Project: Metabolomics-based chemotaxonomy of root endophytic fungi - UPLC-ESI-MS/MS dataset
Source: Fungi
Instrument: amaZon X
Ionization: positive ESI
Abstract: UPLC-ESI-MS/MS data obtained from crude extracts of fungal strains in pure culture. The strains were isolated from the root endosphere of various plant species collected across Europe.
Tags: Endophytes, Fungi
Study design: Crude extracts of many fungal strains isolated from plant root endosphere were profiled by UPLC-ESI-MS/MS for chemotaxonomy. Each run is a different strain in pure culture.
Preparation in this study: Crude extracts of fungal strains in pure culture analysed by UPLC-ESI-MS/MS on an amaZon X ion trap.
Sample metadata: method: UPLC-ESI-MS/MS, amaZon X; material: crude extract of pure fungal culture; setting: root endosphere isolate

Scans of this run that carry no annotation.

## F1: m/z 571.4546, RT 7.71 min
229.086 <4>
269.163 <12>
270.132 <4>
297.063 <4>
409.294 <100>
410.255 <24>
411.405 <8>
427.361 <4>
510.741 <3>
523.753 <5>

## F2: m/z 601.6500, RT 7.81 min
223.085 <35>
261.179 <37>
263.068 <54>
303.124 <36>
316.160 <28>
329.207 <27>
333.125 <29>
375.325 <30>
385.185 <43>
403.182 <37>
421.226 <84>
423.279 <35>
438.407 <42>
439.284 <100>
441.259 <40>
463.197 <38>
500.261 <28>
540.262 <27>
570.063 <26>
582.252 <58>
583.253 <74>
584.183 <64>

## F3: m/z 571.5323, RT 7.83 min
269.186 <11>
391.234 <13>
392.252 <8>
408.267 <11>
409.286 <100>
410.305 <45>
411.355 <6>
427.317 <10>
454.093 <6>
508.335 <6>
512.166 <6>
526.164 <8>
531.054 <6>
534.009 <8>
534.302 <5>
535.081 <11>
551.934 <6>
552.475 <8>
553.233 <22>
553.958 <7>
554.204 <11>
555.233 <15>

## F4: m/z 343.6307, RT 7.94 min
154.120 <10>
155.073 <4>
225.179 <6>
240.247 <100>
241.201 <11>
268.148 <3>
284.135 <4>
286.009 <4>
286.977 <3>
299.183 <5>
310.216 <4>
324.053 <4>
324.249 <5>
325.172 <12>
326.110 <4>
327.240 <6>
329.940 <3>
331.178 <3>

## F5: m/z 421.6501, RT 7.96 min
171.082 <20>
225.125 <12>
243.090 <20>
263.132 <29>
265.104 <70>
266.140 <28>
275.146 <11>
279.114 <20>
281.146 <17>
289.136 <21>
291.091 <12>
293.117 <15>
303.116 <12>
321.150 <16>
385.105 <13>
391.261 <17>
392.164 <12>
394.280 <12>
402.134 <28>
403.243 <100>
404.276 <37>
405.264 <25>

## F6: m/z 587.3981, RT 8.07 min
179.036 <6>
249.029 <7>
263.117 <11>
337.278 <6>
389.278 <31>
390.222 <13>
407.262 <51>
408.280 <24>
424.224 <10>
425.304 <100>
426.294 <24>
427.228 <7>
524.056 <6>
528.422 <6>
550.251 <6>
551.190 <11>
553.101 <6>
568.232 <18>
569.256 <45>
570.247 <12>
570.762 <6>
571.163 <11>

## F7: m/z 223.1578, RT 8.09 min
119.022 <10>
122.092 <60>
123.083 <14>
125.022 <8>
127.054 <7>
150.972 <12>
153.109 <7>
159.054 <7>
163.165 <13>
164.968 <9>
177.132 <18>
179.113 <13>
179.960 <15>
181.083 <74>
187.021 <8>
197.866 <9>
203.157 <37>
204.008 <28>
205.051 <100>

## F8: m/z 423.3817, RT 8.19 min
155.121 <28>
201.161 <22>
223.198 <27>
224.063 <41>
241.085 <18>
249.205 <26>
265.135 <22>
277.002 <45>
281.090 <35>
295.088 <98>
335.185 <19>
351.136 <88>
363.116 <18>
369.123 <100>
370.178 <22>
379.091 <91>
392.192 <24>
403.304 <18>
405.237 <21>
406.246 <83>
407.222 <35>
410.984 <21>

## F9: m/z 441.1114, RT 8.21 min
187.015 <10>
255.121 <7>
263.115 <9>
265.158 <10>
267.140 <10>
277.113 <7>
281.115 <26>
282.056 <9>
293.127 <5>
333.120 <7>
351.138 <5>
378.166 <5>
380.333 <100>
381.287 <28>
391.189 <8>
403.225 <13>
404.199 <9>
405.175 <10>
421.253 <22>
422.232 <14>
423.271 <38>
424.277 <8>

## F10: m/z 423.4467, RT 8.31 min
243.130 <14>
267.130 <34>
281.077 <28>
283.167 <20>
285.287 <13>
295.134 <14>
297.183 <17>
305.082 <12>
335.124 <22>
336.128 <11>
353.138 <11>
367.140 <15>
376.148 <12>
378.138 <11>
387.229 <25>
389.241 <19>
393.248 <16>
394.085 <11>
404.155 <31>
405.229 <100>
406.248 <39>
407.174 <17>

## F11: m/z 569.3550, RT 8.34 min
239.046 <19>
267.138 <22>
329.165 <19>
389.199 <24>
393.226 <26>
405.240 <19>
407.319 <100>
409.230 <28>
471.223 <21>
505.073 <24>
507.275 <28>
523.009 <17>
524.724 <24>
532.098 <23>
533.193 <17>
534.114 <23>
538.145 <16>
550.303 <49>
551.160 <64>
552.229 <96>
553.312 <25>
555.363 <17>

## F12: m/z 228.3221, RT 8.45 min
100.116 <5>
121.089 <6>
127.121 <9>
135.084 <4>
151.063 <4>
155.147 <7>
165.023 <5>
170.003 <5>
186.048 <4>
191.154 <100>
192.124 <10>
195.990 <5>
209.149 <22>
211.897 <7>
222.740 <4>
